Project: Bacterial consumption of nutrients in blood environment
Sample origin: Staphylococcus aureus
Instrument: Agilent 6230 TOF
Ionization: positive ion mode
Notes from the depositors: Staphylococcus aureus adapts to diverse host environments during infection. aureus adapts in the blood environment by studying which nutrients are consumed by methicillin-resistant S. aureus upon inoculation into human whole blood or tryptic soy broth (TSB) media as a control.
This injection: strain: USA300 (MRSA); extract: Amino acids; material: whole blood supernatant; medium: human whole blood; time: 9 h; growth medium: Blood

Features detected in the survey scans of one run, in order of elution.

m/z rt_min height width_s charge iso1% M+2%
520.336 13.37 6.8e3 14 - - -
185.603 13.39 8.1e3 13 - - -
381.225 13.39 7.0e3 6 - - -
322.191 13.40 1.7e4 84 - - -
369.250 13.40 1.4e4 17 - - -
171.090 13.40 1.4e4 16 - - -
233.080 13.40 1.2e4 8 - - -
213.100 13.40 1.0e4 7 - - -
265.173 13.40 9.9e3 10 - - -
280.171 13.40 7.6e3 10 - - -
297.147 13.42 7.4e3 11 - - -
506.765 13.42 7.2e3 10 - - -
285.093 13.44 1.0e4 12 - - -
113.048 13.44 7.8e3 57 - - -
399.247 13.44 7.8e3 74 - - -
192.092 13.44 7.3e3 35 - - -
506.511 13.44 6.6e3 8 - - -
249.106 13.45 1.2e4 15 - - -
199.133 13.45 6.8e3 10 - - -
238.113 13.47 9.3e3 29 - - -
254.110 13.47 8.7e3 8 - - -
263.091 13.49 1.3e4 27 - - -
263.176 13.49 9.0e3 12 - - -
232.112 13.49 8.7e3 10 - - -
425.293 13.49 6.7e3 11 - - -
147.980 13.50 8.3e3 301 - - -
311.153 13.52 1.8e4 28 - - -
537.308 13.52 1.2e4 17 3 59 -
307.134 13.52 8.8e3 36 - - -
277.131 13.52 7.2e3 5 - - -
403.231 13.54 9.4e3 13 - - -
413.230 13.54 7.5e3 62 - - -
309.140 13.55 9.4e3 16 - - -
213.146 13.55 8.6e3 22 - - -
451.306 13.55 7.2e3 12 - - -
536.972 13.57 8.0e3 13 - - -
188.198 13.57 7.6e3 6 - - -
235.083 13.59 1.3e4 17 - - -
106.951 13.59 1.1e4 345 - - -
84.995 13.59 1.1e4 12 - - -
402.986 13.59 7.1e3 13 - - -
273.078 13.59 6.9e3 7 - - -
235.135 13.60 1.5e4 17 - - -
171.092 13.60 1.3e4 10 - - -
170.080 13.60 9.3e3 13 - - -
232.107 13.60 8.5e3 16 - - -
310.058 13.62 8.8e3 63 - - -
230.174 13.62 6.7e3 51 - - -
310.208 13.64 1.6e4 30 - - -
236.093 13.64 1.1e4 16 - - -
429.265 13.64 9.8e3 13 - - -
399.310 13.64 6.6e3 10 - - -
279.135 13.65 1.2e4 17 - - -
520.343 13.65 6.9e3 155 - - -
194.161 13.67 2.1e4 22 - - -
251.122 13.67 1.9e4 42 - - -
149.666 13.67 1.2e4 13 - - -
127.046 13.69 2.7e4 35 - - -
271.106 13.69 1.7e4 35 - - -
76.038 13.69 1.6e4 24 - - -
335.300 13.69 9.4e3 6 - - -
219.059 13.69 6.8e3 100 - - -
307.139 13.70 8.7e3 16 - - -
285.278 13.70 7.7e3 14 - - -
297.150 13.70 7.2e3 6 - - -
222.111 13.72 1.1e4 68 - - -
327.121 13.74 9.0e3 12 - - -
293.143 13.75 1.9e4 28 - - -
305.126 13.75 7.8e3 38 - - -
323.175 13.75 7.7e3 6 - - -
279.213 13.75 6.9e3 53 - - -
191.064 13.77 7.6e3 29 - - -
272.091 13.77 7.3e3 40 - - -
295.154 13.80 2.9e4 157 1 23 -
127.048 13.80 2.7e4 5 - - -
311.152 13.80 1.9e4 68 - - -
246.068 13.80 1.5e4 17 - - -
246.124 13.80 9.7e3 17 - - -
254.112 13.80 8.9e3 14 - - -
351.179 13.82 8.0e3 28 - - -
216.078 13.82 7.8e3 11 - - -
490.228 13.82 6.8e3 42 - - -
273.078 13.84 6.7e3 11 - - -
238.117 13.85 9.1e3 10 - - -
213.143 13.85 8.4e3 23 - - -
459.311 13.85 7.3e3 15 - - -
339.214 13.85 6.7e3 19 - - -
278.212 13.87 2.1e4 157 - - -
297.153 13.87 8.4e3 17 - - -
203.098 13.87 8.0e3 28 - - -
189.062 13.87 7.5e3 8 - - -
276.082 13.87 7.4e3 61 - - -
291.110 13.87 7.4e3 19 - - -
182.101 13.89 2.0e4 11 - - -
281.156 13.89 1.1e4 6 - - -
170.078 13.89 9.9e3 23 - - -
232.109 13.89 8.8e3 16 - - -
172.033 13.89 8.3e3 6 - - -
142.081 13.90 7.7e3 18 - - -
271.109 13.92 1.5e4 5 - - -
192.055 13.92 8.9e3 17 - - -
235.120 13.94 1.5e4 17 - - -
216.075 13.94 7.9e3 7 - - -
381.215 13.94 7.8e3 32 - - -
233.083 13.95 1.1e4 18 - - -
268.251 13.95 8.6e3 26 - - -
303.095 13.95 7.9e3 20 - - -
217.046 13.97 1.3e4 41 - - -
281.150 13.97 1.0e4 9 - - -
281.248 13.97 9.4e3 27 - - -
399.245 13.97 8.0e3 23 - - -
315.031 13.97 7.3e3 28 - - -
184.552 13.97 6.9e3 5 - - -
293.147 13.99 1.9e4 16 - - -
200.033 13.99 8.8e3 8 - - -
445.297 13.99 7.4e3 16 - - -
254.237 14.00 2.1e4 17 - - -
265.178 14.00 1.0e4 30 - - -
254.113 14.02 8.3e3 6 - - -
191.067 14.02 7.4e3 6 - - -
295.206 14.04 1.9e4 86 - - -
172.030 14.04 1.1e4 58 - - -
307.141 14.04 8.4e3 9 - - -
171.090 14.05 1.4e4 35 - - -
246.124 14.07 1.0e4 14 - - -
302.968 14.07 7.8e3 30 - - -
279.146 14.09 1.3e4 17 - - -
327.076 14.09 8.4e3 16 - - -
193.156 14.09 6.9e3 58 - - -
285.100 14.10 1.0e4 10 - - -
150.571 14.10 6.6e3 17 - - -
188.056 14.12 8.0e3 9 - - -
249.183 14.12 7.7e3 18 - - -
62.025 14.12 7.4e3 84 - - -
104.061 14.12 7.2e3 38 - - -
296.159 14.12 6.7e3 7 - - -
182.069 14.15 1.5e4 18 - - -
250.105 14.15 8.9e3 6 - - -
254.108 14.15 8.7e3 9 - - -
199.133 14.15 7.0e3 26 - - -
223.092 14.17 1.5e4 14 - - -
151.626 14.19 2.3e4 10 - - -
247.191 14.22 1.0e4 30 - - -
170.078 14.22 1.0e4 33 - - -
280.177 14.22 8.3e3 19 - - -
246.127 14.24 9.5e3 10 - - -
209.184 14.24 7.6e3 14 - - -
232.107 14.25 1.0e4 13 - - -
266.156 14.25 8.2e3 9 - - -
327.138 14.25 8.1e3 7 - - -
171.090 14.27 1.3e4 9 - - -
158.968 14.27 1.0e4 98 - - -
277.140 14.27 8.9e3 7 - - -
276.085 14.27 7.1e3 4 - - -
291.114 14.27 6.7e3 11 - - -
279.142 14.29 1.4e4 13 - - -
285.100 14.29 9.6e3 8 - - -
189.060 14.29 8.5e3 18 - - -
192.100 14.29 6.8e3 9 - - -
192.058 14.32 9.1e3 20 - - -
297.281 14.32 8.5e3 29 - - -
309.143 14.34 1.1e4 52 - - -
127.048 14.35 2.8e4 8 - - -
235.122 14.37 1.4e4 14 - - -
233.087 14.37 1.1e4 30 - - -
281.153 14.37 1.1e4 18 - - -
142.079 14.37 7.9e3 45 - - -
216.078 14.37 7.2e3 9 - - -
225.209 14.39 1.1e4 20 - - -
290.231 14.39 6.7e3 18 - - -
86.094 14.39 6.5e3 316 - - -
293.149 14.40 1.8e4 31 - - -
327.137 14.40 8.3e3 12 - - -
188.058 14.40 8.2e3 25 - - -
237.111 14.42 2.6e4 147 - - -
203.059 14.42 1.5e4 18 - - -
127.069 14.44 2.8e4 40 - - -
228.100 14.44 2.0e4 67 - - -
112.553 14.44 1.1e4 35 - - -
236.087 14.45 9.6e3 24 - - -
172.087 14.47 8.2e3 93 - - -
191.064 14.47 7.6e3 8 - - -
313.995 14.47 7.5e3 76 - - -
291.110 14.47 7.0e3 14 - - -
115.045 14.49 2.8e4 13 - - -
250.108 14.49 9.7e3 96 - - -
307.264 14.50 9.7e3 19 - - -
296.159 14.50 7.1e3 7 - - -
251.121 14.52 2.0e4 73 - - -
246.124 14.52 9.6e3 16 - - -
182.103 14.55 2.1e4 18 - - -
235.124 14.55 1.5e4 9 - - -
246.068 14.55 1.4e4 59 - - -
249.107 14.55 1.3e4 53 - - -
149.578 14.55 9.7e3 107 - - -
176.141 14.55 7.4e3 157 - - -
307.258 14.57 1.0e4 15 - - -
295.207 14.59 1.8e4 10 - - -
281.154 14.59 9.5e3 13 - - -
254.111 14.59 7.6e3 25 - - -
273.094 14.59 7.5e3 11 - - -
303.096 14.59 7.5e3 49 - - -
191.066 14.59 7.1e3 13 - - -
223.094 14.60 1.5e4 57 - - -
277.149 14.60 9.2e3 7 - - -
293.146 14.62 1.9e4 18 - - -
192.070 14.62 9.2e3 9 - - -
203.098 14.62 7.5e3 12 - - -
271.107 14.63 1.6e4 46 - - -
112.554 14.63 1.1e4 24 - - -
153.074 14.63 8.5e3 71 - - -
315.032 14.63 7.9e3 6 - - -
322.190 14.65 1.6e4 6 - - -
189.059 14.65 7.6e3 17 - - -
291.117 14.65 6.6e3 13 - - -
266.152 14.68 8.1e3 5 - - -
351.183 14.68 7.9e3 19 - - -
399.265 14.68 7.4e3 8 - - -
287.093 14.73 8.4e3 28 - - -
254.113 14.73 7.3e3 13 - - -
218.152 14.73 6.6e3 28 - - -
233.086 14.75 1.1e4 28 - - -
305.129 14.75 8.6e3 20 - - -
251.176 14.77 8.3e3 31 - - -
182.069 14.78 1.6e4 11 - - -
309.147 14.78 1.1e4 35 - - -
399.249 14.78 8.4e3 27 - - -
399.303 14.78 6.6e3 10 - - -
302.972 14.78 6.6e3 11 - - -
203.059 14.80 1.4e4 18 - - -
263.170 14.80 1.0e4 86 - - -
307.139 14.80 9.3e3 17 - - -
291.116 14.80 6.6e3 5 - - -
279.144 14.82 1.3e4 5 - - -
213.103 14.82 1.1e4 69 - - -
232.105 14.82 1.0e4 53 - - -
189.063 14.82 8.2e3 14 - - -
184.550 14.83 8.6e3 77 - - -
199.127 14.83 6.8e3 11 - - -
250.181 14.85 2.7e4 123 - - -
264.218 14.85 1.3e4 21 - - -
172.033 14.85 1.0e4 5 - - -
262.097 14.85 9.8e3 13 - - -
277.151 14.85 9.7e3 11 - - -
336.322 14.85 7.3e3 113 - - -
296.160 14.85 6.6e3 10 - - -
311.153 14.87 1.7e4 52 - - -
280.176 14.87 8.1e3 19 - - -
323.175 14.87 7.9e3 26 - - -
172.087 14.87 7.0e3 10 - - -
224.014 14.87 6.8e3 16 - - -
192.058 14.88 9.0e3 30 - - -
254.108 14.88 8.2e3 35 - - -
276.083 14.88 7.7e3 21 - - -
192.092 14.88 6.9e3 7 - - -
285.102 14.90 1.1e4 41 - - -
327.137 14.90 8.3e3 36 - - -
327.075 14.92 9.9e3 20 - - -
149.576 14.92 9.8e3 10 - - -
381.215 14.92 8.8e3 155 - - -
127.048 14.93 2.9e4 29 - - -
293.152 14.95 1.9e4 21 - - -
295.205 14.95 1.8e4 27 - - -
104.060 14.97 7.0e3 52 - - -
335.189 14.97 6.6e3 68 - - -
277.145 14.98 8.6e3 10 - - -
272.092 15.00 7.8e3 95 - - -
302.973 15.00 7.6e3 9 - - -
228.096 15.02 1.8e4 8 - - -
132.099 15.02 1.7e4 157 - - -
115.081 15.02 1.2e4 153 - - -
351.184 15.02 8.5e3 27 - - -
189.059 15.02 8.1e3 12 - - -
203.062 15.03 1.5e4 30 - - -
238.115 15.03 1.1e4 72 - - -
176.042 15.03 8.4e3 136 - - -
307.136 15.03 8.3e3 7 - - -
281.159 15.05 1.1e4 7 - - -
219.058 15.07 7.2e3 8 - - -
199.132 15.07 7.1e3 8 - - -
158.968 15.08 1.0e4 18 - - -
263.169 15.08 9.6e3 34 - - -
170.078 15.10 9.5e3 33 - - -
246.123 15.10 9.4e3 6 - - -
224.014 15.10 7.5e3 32 - - -
262.097 15.12 9.2e3 10 - - -
305.126 15.12 7.8e3 9 - - -
189.062 15.12 7.4e3 15 - - -
235.119 15.13 1.5e4 13 - - -
171.089 15.13 1.4e4 16 - - -
213.146 15.13 1.0e4 126 - - -
200.027 15.13 8.9e3 13 - - -
309.143 15.15 9.9e3 23 - - -
295.210 15.17 1.8e4 170 - - -
293.043 15.17 6.8e3 9 - - -
351.178 15.18 8.3e3 35 - - -
222.112 15.20 1.1e4 29 - - -
277.154 15.20 1.0e4 15 - - -
281.160 15.22 1.1e4 12 - - -
262.093 15.22 9.4e3 11 - - -
251.176 15.22 8.2e3 26 - - -
182.992 15.22 8.0e3 48 - - -
170.081 15.23 1.0e4 8 - - -
236.084 15.23 8.4e3 8 - - -
127.047 15.25 3.0e4 11 - - -
142.076 15.25 7.9e3 9 - - -
265.176 15.27 1.2e4 97 - - -
327.075 15.27 9.8e3 11 - - -
216.081 15.27 7.7e3 6 - - -
251.120 15.30 1.9e4 11 - - -
233.091 15.30 1.2e4 9 - - -
307.138 15.30 9.3e3 14 - - -
184.552 15.30 7.9e3 7 - - -
293.148 15.32 1.9e4 35 - - -
233.087 15.32 1.1e4 9 - - -
232.103 15.32 9.3e3 10 - - -
280.172 15.32 8.3e3 24 - - -
291.112 15.32 7.1e3 39 - - -
218.148 15.32 6.8e3 13 - - -
322.190 15.33 1.9e4 70 - - -
271.108 15.33 1.5e4 14 - - -
303.098 15.33 7.1e3 34 - - -
171.093 15.35 1.6e4 21 - - -
279.147 15.35 1.5e4 31 - - -
142.081 15.35 7.7e3 15 - - -
323.170 15.35 6.5e3 12 - - -
305.134 15.37 7.7e3 12 - - -
249.185 15.38 1.4e4 98 - - -
323.180 15.38 7.6e3 9 - - -
273.168 15.38 7.4e3 135 - - -
293.144 15.40 2.1e4 18 - - -
199.133 15.40 8.3e3 20 - - -
383.152 15.42 2.3e4 78 - - -
235.125 15.42 1.6e4 25 - - -
287.095 15.42 8.5e3 13 - - -
76.036 15.43 1.6e4 98 - - -
216.079 15.43 7.2e3 9 - - -
178.125 15.45 3.2e4 148 - - -
235.119 15.45 1.5e4 13 - - -
236.088 15.45 9.3e3 12 - - -
327.141 15.45 6.9e3 8 - - -
170.078 15.47 1.0e4 14 - - -
228.198 15.47 8.1e3 156 - - -
303.098 15.47 7.9e3 14 - - -
223.094 15.48 1.5e4 35 - - -
222.113 15.50 1.0e4 5 - - -
238.113 15.50 9.9e3 11 - - -
171.088 15.52 1.3e4 11 - - -
276.081 15.55 7.9e3 11 - - -
222.108 15.57 1.0e4 6 - - -
327.076 15.57 9.2e3 9 - - -
199.130 15.57 7.4e3 15 - - -
182.106 15.58 2.4e4 56 - - -
251.118 15.58 1.3e4 8 - - -
271.101 15.63 1.5e4 8 - - -
322.184 15.63 1.5e4 10 - - -
175.026 15.63 1.3e4 44 - - -
216.076 15.63 8.9e3 11 - - -
172.086 15.63 8.7e3 26 - - -
399.244 15.63 7.9e3 8 - - -
68.020 15.63 6.7e3 134 - - -
311.197 15.65 7.0e3 16 - - -
127.068 15.67 3.3e4 49 - - -
237.106 15.67 1.9e4 14 - - -
252.991 15.67 1.4e4 10 - - -
233.081 15.67 1.2e4 13 - - -
315.029 15.67 1.1e4 43 - - -
188.058 15.67 1.1e4 16 - - -
189.059 15.67 8.5e3 56 - - -
104.059 15.67 7.7e3 36 - - -
205.055 15.68 1.5e4 28 - - -
232.104 15.68 1.1e4 11 - - -
272.089 15.68 1.1e4 32 - - -
113.048 15.68 9.1e3 149 - - -
319.143 15.68 7.9e3 16 - - -
293.043 15.68 6.7e3 35 - - -
76.032 15.70 1.8e4 6 - - -
252.987 15.70 1.2e4 19 - - -
192.059 15.70 1.1e4 33 - - -
285.097 15.70 9.8e3 10 - - -
272.966 15.70 8.4e3 242 - - -
235.083 15.72 1.1e4 19 - - -
176.042 15.72 1.1e4 451 - - -
135.014 15.72 1.1e4 200 - - -
179.540 15.72 9.1e3 92 - - -
254.098 15.72 6.8e3 13 - - -
228.099 15.73 2.7e4 94 - - -
248.086 15.73 1.4e4 42 - - -
293.113 15.73 1.4e4 4 - - -
145.005 15.73 6.7e3 15 - - -
172.030 15.75 1.5e4 92 - - -
305.118 15.75 1.0e4 15 - - -
142.075 15.75 9.5e3 32 - - -
132.076 15.77 3.4e4 42 - - -
211.090 15.77 2.2e4 13 - - -
246.066 15.77 2.1e4 34 - - -
263.086 15.77 1.9e4 197 - - -
203.059 15.77 1.8e4 20 - - -
112.551 15.77 1.4e4 12 - - -
313.995 15.77 1.3e4 65 - - -
